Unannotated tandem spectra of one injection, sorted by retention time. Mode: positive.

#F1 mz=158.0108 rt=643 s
mass/charge = 149.0236; 149.9703; 132.1410; 56.9659; 155.1129; 131.9650
rel. int. = 100; 70; 27; 15; 10; 5

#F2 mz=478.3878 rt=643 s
mass/charge = 88.1135; 413.2644; 478.3876
rel. int. = 100; 43; 20

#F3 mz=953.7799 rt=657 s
mass/charge = 936.8913; 871.7667; 953.7703
rel. int. = 100; 23; 11

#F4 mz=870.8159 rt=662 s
mass/charge = 870.8281; 582.5436; 581.5404; 583.5460; 580.5365; 579.5339
rel. int. = 100; 48; 35; 30; 13; 2

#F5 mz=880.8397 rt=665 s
mass/charge = 880.8295; 593.5486; 579.5328
rel. int. = 100; 68; 37

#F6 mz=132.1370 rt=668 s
mass/charge = 132.1382; 86.0975; 58.0675; 62.9302; 72.0836; 114.1286
rel. int. = 100; 21; 10; 2; 2; 1

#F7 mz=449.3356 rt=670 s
mass/charge = 149.0240; 413.2644; 391.2859; 59.0634; 167.0330; 279.1611; 209.0793; 383.3338; 436.3432; 413.2978; 191.0674; 301.1513
rel. int. = 100; 98; 54; 35; 26; 21; 18; 17; 9; 8; 6; 4

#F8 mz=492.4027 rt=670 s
mass/charge = 102.1286; 478.3899; 413.2647; 492.4040; 391.2856
rel. int. = 100; 22; 12; 9; 6

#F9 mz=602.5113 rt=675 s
mass/charge = 515.4130; 329.2161; 279.0925; 143.0161; 219.0543; 149.0243; 237.0647; 195.0167; 532.4409; 88.1128; 195.0534; 279.1464; 209.0765; 532.4042; 532.3801; 177.0428; 205.0855; 602.5176
rel. int. = 100; 63; 53; 41; 27; 26; 21; 19; 18; 15; 15; 12; 10; 10; 9; 9; 8; 6

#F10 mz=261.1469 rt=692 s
mass/charge = 158.0130; 177.0389; 195.0184; 219.0837; 219.0594; 159.0137; 218.0662; 196.0572; 201.0622; 261.1501; 195.0523; 134.9913; 200.9223; 200.0599; 98.9769; 176.0215; 238.0690; 195.9288
rel. int. = 100; 77; 74; 50; 43; 36; 36; 34; 27; 27; 24; 22; 21; 20; 19; 19; 15; 13

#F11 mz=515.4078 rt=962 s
mass/charge = 143.0160; 329.2148; 125.1069; 260.9687; 455.2320; 178.9593; 342.9655; 437.2182; 55.0201; 498.4589; 414.2641; 413.2708; 161.0248; 88.1126; 161.0341
rel. int. = 100; 94; 42; 28; 27; 26; 22; 15; 10; 8; 7; 7; 7; 5; 5

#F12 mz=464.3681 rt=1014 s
mass/charge = 464.3698; 74.0976; 149.0227; 447.3446; 171.1381; 447.1124; 361.0293; 88.1140
rel. int. = 100; 72; 16; 15; 8; 8; 5; 4

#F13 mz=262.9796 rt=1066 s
mass/charge = 262.9807; 179.0759; 161.0650; 203.1116; 221.1224; 221.0867; 179.0395; 220.9709; 132.1378; 104.9926; 119.0192; 221.0445; 198.0273; 161.0297; 198.9911; 184.0808; 203.0770; 178.9981
rel. int. = 100; 54; 44; 39; 38; 37; 24; 23; 23; 14; 12; 10; 9; 6; 6; 6; 5; 4

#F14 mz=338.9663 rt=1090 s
mass/charge = 195.0165; 292.9839; 338.9659; 237.0275; 279.1108; 335.0339; 177.0051; 237.0639; 274.9730; 279.0734; 219.0516; 210.9593; 293.0186; 98.9746; 295.0610; 198.9868; 279.0404; 260.0453
rel. int. = 100; 76; 68; 61; 49; 44; 43; 42; 31; 24; 16; 11; 11; 10; 9; 8; 8; 6

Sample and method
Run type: pooled QC
Project: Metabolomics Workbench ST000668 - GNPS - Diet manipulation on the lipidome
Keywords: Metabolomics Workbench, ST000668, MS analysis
